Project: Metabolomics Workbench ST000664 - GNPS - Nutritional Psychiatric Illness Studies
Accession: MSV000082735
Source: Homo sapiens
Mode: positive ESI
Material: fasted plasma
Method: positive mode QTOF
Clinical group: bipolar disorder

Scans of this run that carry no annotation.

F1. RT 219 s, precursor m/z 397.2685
BIG PEAKS: [323.224	397.266]
MID-SIZE PEAKS: [149.023	150.026	341.234	380.207]
SMALL PEAKS: [59.064	119.081	217.031	277.024	379.305]

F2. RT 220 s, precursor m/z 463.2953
BIG PEAKS: [381.296]
MID-SIZE PEAKS: [104.993]
SMALL PEAKS: [329.245	342.015	403.282	445.377]

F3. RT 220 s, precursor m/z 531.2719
BIG PEAKS: [119.086]
MID-SIZE PEAKS: [133.066	307.112	337.126]
SMALL PEAKS: [116.968	195.038	235.149	243.100	324.220	338.207	397.217]

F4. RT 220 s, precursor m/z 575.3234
BIG PEAKS: [217.017]
MID-SIZE PEAKS: [575.324]
SMALL PEAKS: [381.294	457.275	558.454]

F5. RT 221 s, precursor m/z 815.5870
BIG PEAKS: [457.282	815.585]
MID-SIZE PEAKS: [323.226	755.568]
SMALL PEAKS: [341.235	397.260	415.273	663.517	681.529]

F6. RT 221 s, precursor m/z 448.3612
BIG PEAKS: [341.303	413.325	431.334]
MID-SIZE PEAKS: [129.054	395.320	448.361]
SMALL PEAKS: [97.102	267.268	383.313]

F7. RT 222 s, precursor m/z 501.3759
BIG PEAKS: [441.301	501.370]
MID-SIZE PEAKS: [175.043	357.260	460.251]
SMALL PEAKS: [157.032	175.059	307.251	323.223	371.275	397.261	441.334	442.300	460.280	483.362	484.242]

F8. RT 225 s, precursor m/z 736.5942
BIG PEAKS: [378.289	557.441]
MID-SIZE PEAKS: [341.305	342.308	343.311	359.314	360.319	361.321	376.340	377.344	378.348]
SMALL PEAKS: [245.160	267.269	268.272	323.224	415.271	736.599]

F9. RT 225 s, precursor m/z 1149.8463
BIG PEAKS: [791.540]
MID-SIZE PEAKS: [755.567]
SMALL PEAKS: [663.522	681.526	1149.850]

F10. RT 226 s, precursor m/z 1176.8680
BIG PEAKS: [818.559]
SMALL PEAKS: [460.256	755.563	756.567	1176.876]

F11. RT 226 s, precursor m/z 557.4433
BIG PEAKS: [378.288	557.441]
MID-SIZE PEAKS: [323.225]
SMALL PEAKS: [223.049	245.157	341.304	415.272]

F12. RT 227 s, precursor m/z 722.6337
BIG PEAKS: [364.321]

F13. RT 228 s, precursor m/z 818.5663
BIG PEAKS: [460.256	818.560]
MID-SIZE PEAKS: [323.225]
SMALL PEAKS: [341.235	397.261	755.566]

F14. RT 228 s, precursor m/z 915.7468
BIG PEAKS: [378.288	557.441]
MID-SIZE PEAKS: [736.592]
SMALL PEAKS: [557.943]

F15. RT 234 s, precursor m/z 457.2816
BIG PEAKS: [323.225	457.279]
MID-SIZE PEAKS: [341.238]
SMALL PEAKS: [397.258]

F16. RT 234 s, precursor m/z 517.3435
BIG PEAKS: [323.225	457.281	517.349]
SMALL PEAKS: [341.235	397.260	458.282]

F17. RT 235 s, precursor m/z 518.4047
BIG PEAKS: [357.262]
MID-SIZE PEAKS: [324.226	371.282	458.287	483.366	501.375]
SMALL PEAKS: [323.225	398.266	518.411]

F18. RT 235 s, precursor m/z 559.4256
BIG PEAKS: [59.064	201.043]
MID-SIZE PEAKS: [219.055	365.327	541.453]
SMALL PEAKS: [133.105	147.115	195.031	217.015	225.166	279.226	281.243	365.132	405.199	485.222	499.303]

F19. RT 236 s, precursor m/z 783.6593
BIG PEAKS: [783.655]
MID-SIZE PEAKS: [184.073]
SMALL PEAKS: [59.063	185.078	195.036	381.290	381.310	425.215	425.289	448.396	590.091]

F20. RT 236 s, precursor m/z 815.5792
BIG PEAKS: [457.282	815.581]
MID-SIZE PEAKS: [323.229	755.567]
SMALL PEAKS: [184.073	397.266	415.275	621.394	663.512	681.526	797.560]

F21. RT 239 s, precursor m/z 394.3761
BIG PEAKS: [59.063]
MID-SIZE PEAKS: [394.380]
SMALL PEAKS: [195.123	232.984	292.999	377.329]

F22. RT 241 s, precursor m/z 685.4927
BIG PEAKS: [685.496]
SMALL PEAKS: [59.062	152.983	195.035	195.046	221.086	253.091	281.051	341.018	342.025	381.305	429.079	430.075	490.942	523.353	561.190	561.257	622.446	623.259	625.266	641.314	668.527]

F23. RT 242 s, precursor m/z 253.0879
BIG PEAKS: [116.969	195.036]
MID-SIZE PEAKS: [59.064]
SMALL PEAKS: [134.979	253.090]

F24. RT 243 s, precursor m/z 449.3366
BIG PEAKS: [59.063	449.338]
SMALL PEAKS: [195.038	381.297	407.255	414.322	414.332]

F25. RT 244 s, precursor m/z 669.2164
BIG PEAKS: [669.210]
MID-SIZE PEAKS: [59.063]
SMALL PEAKS: [195.041	371.052	441.986	471.286	475.350	560.465	563.265	618.008	636.015	652.472]

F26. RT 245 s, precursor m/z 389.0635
BIG PEAKS: [195.036]
MID-SIZE PEAKS: [116.968	371.053]
SMALL PEAKS: [389.065]

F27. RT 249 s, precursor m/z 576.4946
BIG PEAKS: [279.231	559.470	576.494]
SMALL PEAKS: [209.153	217.016	447.348	541.461]

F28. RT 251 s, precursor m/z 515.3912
BIG PEAKS: [323.227	457.289]
MID-SIZE PEAKS: [59.065	125.110	217.019	237.080	371.268	371.292	460.253	497.360	515.398]
SMALL PEAKS: [100.111	124.077	455.218	455.270	455.294	497.392]

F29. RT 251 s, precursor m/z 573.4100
BIG PEAKS: [573.407]
MID-SIZE PEAKS: [59.063	119.090	161.132]
SMALL PEAKS: [133.099	135.076	195.036	263.130	411.162	413.275	453.235	513.310	520.485	556.476]

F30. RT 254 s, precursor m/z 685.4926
BIG PEAKS: [685.493]
SMALL PEAKS: [59.064	177.113	625.306	668.531]
